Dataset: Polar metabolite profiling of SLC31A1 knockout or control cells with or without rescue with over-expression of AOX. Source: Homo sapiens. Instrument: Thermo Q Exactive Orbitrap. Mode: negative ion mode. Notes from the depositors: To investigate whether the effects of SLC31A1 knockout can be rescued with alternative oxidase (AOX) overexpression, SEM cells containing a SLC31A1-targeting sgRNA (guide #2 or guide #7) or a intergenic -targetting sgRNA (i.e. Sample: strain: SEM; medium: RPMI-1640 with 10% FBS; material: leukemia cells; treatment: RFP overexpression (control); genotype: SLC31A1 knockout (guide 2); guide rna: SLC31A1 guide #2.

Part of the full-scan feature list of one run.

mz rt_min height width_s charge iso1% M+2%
686.126 9.59 5.6e5 10 1 34 13
319.031 9.59 1.1e6 14 1 15 -
246.063 9.59 1.3e5 7 - - -
164.036 9.59 1.1e5 18 - - -
123.056 9.59 1.1e5 25 - - -
171.103 9.59 1.0e5 9 - - -
154.047 9.59 8.3e4 16 - - -
286.051 9.59 8.2e4 9 - - -
185.112 9.59 8.1e4 12 - - -
257.982 9.61 1.1e6 3 - - -
259.987 9.61 1.8e5 6 - - -
397.965 9.61 1.1e5 4 - - -
365.085 9.61 9.4e4 26 - - -
307.065 9.62 1.1e6 12 - - -
431.077 9.62 5.8e5 22 1 33 -
251.024 9.62 3.0e5 15 - - -
393.068 9.62 2.9e5 23 - - -
525.037 9.62 1.2e5 13 1 15 -
242.176 9.62 1.0e5 6 - - -
689.130 9.62 8.9e4 10 - - -
267.072 9.64 5.9e5 20 - - -
331.049 9.64 2.1e5 9 - - -
469.085 9.64 9.7e4 20 - - -
503.133 9.64 8.0e4 13 - - -
567.119 9.64 7.4e4 24 - - -
112.988 9.64 6.5e5 6 - - -
386.067 9.64 5.3e5 43 - - -
199.025 9.64 1.8e5 19 - - -
247.094 9.64 1.4e5 15 - - -
118.030 9.64 1.1e5 10 - - -
203.020 9.64 1.1e5 9 - - -
184.038 9.64 1.0e5 6 - - -
226.084 9.64 8.8e4 11 - - -
343.092 9.64 8.4e4 4 - - -
394.052 9.64 7.4e4 11 - - -
291.084 9.66 5.7e5 14 1 20 -
433.081 9.66 2.0e5 10 - - -
275.041 9.67 1.4e6 27 - - -
71.014 9.67 8.5e5 6 - - -
249.062 9.67 5.0e5 22 - - -
475.067 9.67 4.8e5 15 1 30 -
495.080 9.67 3.1e5 12 - - -
274.057 9.67 2.8e5 20 - - -
529.085 9.67 2.0e5 16 - - -
207.051 9.67 1.9e5 25 - - -
353.073 9.67 1.8e5 12 - - -
149.046 9.67 1.7e5 41 - - -
197.977 9.67 1.6e5 25 - - -
523.074 9.67 1.6e5 18 - - -
151.051 9.67 1.3e5 13 - - -
200.986 9.67 1.2e5 27 - - -
300.050 9.67 1.1e5 13 - - -
257.030 9.67 9.4e4 13 - - -
290.100 9.67 9.2e4 9 - - -
140.035 9.67 9.1e4 12 - - -
390.104 9.67 8.8e4 9 - - -
268.076 9.67 8.8e4 7 - - -
463.054 9.67 8.4e4 3 - - -
467.085 9.67 7.7e4 12 - - -
413.065 9.68 8.7e4 18 - - -
193.036 9.69 1.1e6 15 - - -
546.099 9.69 1.6e5 10 - - -
405.086 9.69 1.5e5 13 - - -
121.041 9.69 1.0e5 7 - - -
144.030 9.69 9.0e4 13 - - -
334.126 9.69 8.8e4 7 - - -
312.086 9.69 7.5e4 16 - - -
359.063 9.71 3.2e5 18 1 25 -
675.074 9.71 2.2e5 9 1 37 17
343.020 9.71 3.2e5 7 - - -
395.085 9.71 3.2e5 16 - - -
257.982 9.71 2.9e5 3 - - -
487.095 9.71 2.1e5 16 1 27 -
154.003 9.71 1.4e5 6 - - -
354.074 9.71 1.1e5 9 - - -
511.074 9.71 1.0e5 25 - - -
166.054 9.71 1.0e5 6 - - -
250.065 9.71 8.7e4 4 - - -
564.112 9.71 8.2e4 10 - - -
496.085 9.71 7.8e4 12 - - -
381.045 9.74 1.6e6 12 - - -
219.051 9.74 6.3e5 16 - - -
221.030 9.74 2.8e5 10 - - -
137.036 9.74 1.9e5 22 - - -
248.078 9.74 1.3e5 10 - - -
300.036 9.74 9.7e4 12 - - -
294.994 9.74 7.8e4 9 - - -
566.115 9.76 2.9e5 20 - - -
584.125 9.76 2.7e5 18 1 28 -
229.012 9.76 2.6e5 10 - - -
129.014 9.76 2.4e5 10 - - -
337.078 9.76 2.2e5 14 - - -
405.029 9.76 1.3e5 27 - - -
227.202 9.76 1.1e5 33 - - -
114.056 9.76 1.0e5 12 - - -
423.115 9.76 9.9e4 26 - - -
128.007 9.76 9.1e4 6 - - -
421.042 9.76 7.7e4 10 - - -
335.044 9.78 7.8e5 3 - - -
334.047 9.78 2.0e5 3 - - -
353.054 9.78 1.6e5 5 - - -
350.037 9.78 7.7e4 15 - - -
423.040 9.79 2.8e5 16 - - -
382.049 9.79 1.6e5 10 - - -
276.045 9.79 1.6e5 25 - - -
602.136 9.79 1.2e5 15 1 20 -
185.987 9.79 1.2e5 34 - - -
112.999 9.79 1.0e5 9 - - -
365.038 9.79 1.0e5 12 - - -
433.062 9.79 8.6e4 16 - - -
281.028 9.79 8.1e4 16 - - -
339.058 9.81 1.6e6 15 1 12 -
390.037 9.81 7.7e5 14 - - -
425.004 9.81 4.9e5 10 - - -
443.014 9.81 4.5e5 13 - - -
441.050 9.81 1.6e5 16 - - -
617.034 9.81 1.0e5 10 - - -
520.991 9.81 8.7e4 13 - - -
71.014 9.81 1.3e6 9 - - -
365.054 9.81 6.3e5 10 - - -
347.043 9.81 6.0e5 10 1 16 -
130.999 9.81 4.8e5 22 - - -
127.999 9.81 4.7e5 46 - - -
228.052 9.81 3.7e5 16 - - -
166.044 9.81 2.8e5 22 - - -
189.052 9.81 2.7e5 34 - - -
364.058 9.81 2.3e5 9 - - -
217.016 9.81 2.0e5 19 - - -
598.038 9.81 1.4e5 13 - - -
175.017 9.81 1.3e5 9 - - -
154.981 9.81 1.3e5 10 - - -
461.025 9.81 1.2e5 12 - - -
429.031 9.81 9.0e4 12 - - -
241.036 9.81 8.8e4 7 - - -
301.056 9.81 8.2e4 4 - - -
319.068 9.81 7.3e4 6 - - -
245.972 9.84 9.6e5 13 - - -
217.036 9.84 3.8e5 21 - - -
447.992 9.84 3.3e5 17 1 31 18
421.074 9.84 2.7e5 14 - - -
578.961 9.84 2.0e5 21 - - -
177.004 9.84 1.9e5 7 - - -
331.031 9.84 1.4e5 13 - - -
481.039 9.84 1.4e5 10 1 37 -
94.030 9.84 1.3e5 9 - - -
103.040 9.84 1.3e5 9 - - -
397.100 9.84 7.8e4 16 - - -
163.004 9.84 7.5e4 6 - - -
515.056 9.86 1.6e5 12 1 36 -
658.035 9.86 1.1e5 13 1 27 -
346.057 9.86 1.2e6 14 - - -
210.034 9.86 1.2e6 19 1 22 -
134.047 9.86 7.4e5 18 - - -
78.959 9.86 6.0e5 15 - - -
853.059 9.86 4.1e5 13 1 27 -
290.968 9.86 3.2e5 12 - - -
177.041 9.86 3.2e5 15 - - -
208.047 9.86 2.0e5 19 - - -
466.003 9.86 1.7e5 18 1 31 13
318.095 9.86 1.6e5 9 - - -
533.066 9.86 1.4e5 9 1 16 -
345.083 9.86 1.3e5 5 - - -
187.025 9.86 1.2e5 16 - - -
343.030 9.86 1.1e5 9 - - -
381.543 9.86 1.1e5 9 - - -
368.010 9.86 1.1e5 13 - - -
157.051 9.86 9.2e4 7 - - -
231.015 9.86 8.3e4 7 - - -
323.029 9.88 1.1e6 12 1 11 -
640.029 9.88 1.6e5 13 - - -
425.963 9.88 9.4e4 15 - - -
71.014 9.89 1.1e6 12 - - -
131.024 9.89 3.8e5 18 - - -
100.012 9.89 2.8e5 19 - - -
96.977 9.89 2.1e5 129 - - -
146.982 9.89 1.9e5 16 - - -
313.045 9.89 1.6e5 7 - - -
161.036 9.89 1.6e5 51 - - -
89.013 9.89 1.3e5 10 - - -
139.004 9.89 1.1e5 34 - - -
246.975 9.89 9.7e4 11 - - -
303.054 9.89 9.7e4 10 - - -
387.058 9.89 9.4e4 51 - - -
124.040 9.89 9.1e4 9 - - -
537.112 9.89 8.9e4 9 - - -
481.541 9.89 7.8e4 10 2 65 -
510.122 9.89 7.8e4 4 - - -
429.059 9.91 2.5e5 17 1 12 -
599.019 9.91 1.0e5 10 - - -
444.018 9.91 7.9e4 13 - - -
230.067 9.91 1.4e5 6 - - -
138.986 9.91 1.1e5 18 - - -
454.093 9.91 1.1e5 43 - - -
242.176 9.91 9.9e4 7 - - -
541.085 9.91 9.7e4 13 1 29 -
512.089 9.91 8.9e4 16 - - -
158.925 9.91 8.8e4 6 - - -
361.019 9.91 7.4e4 9 - - -
257.982 9.94 5.6e5 3 - - -
320.063 9.94 5.3e5 28 1 17 -
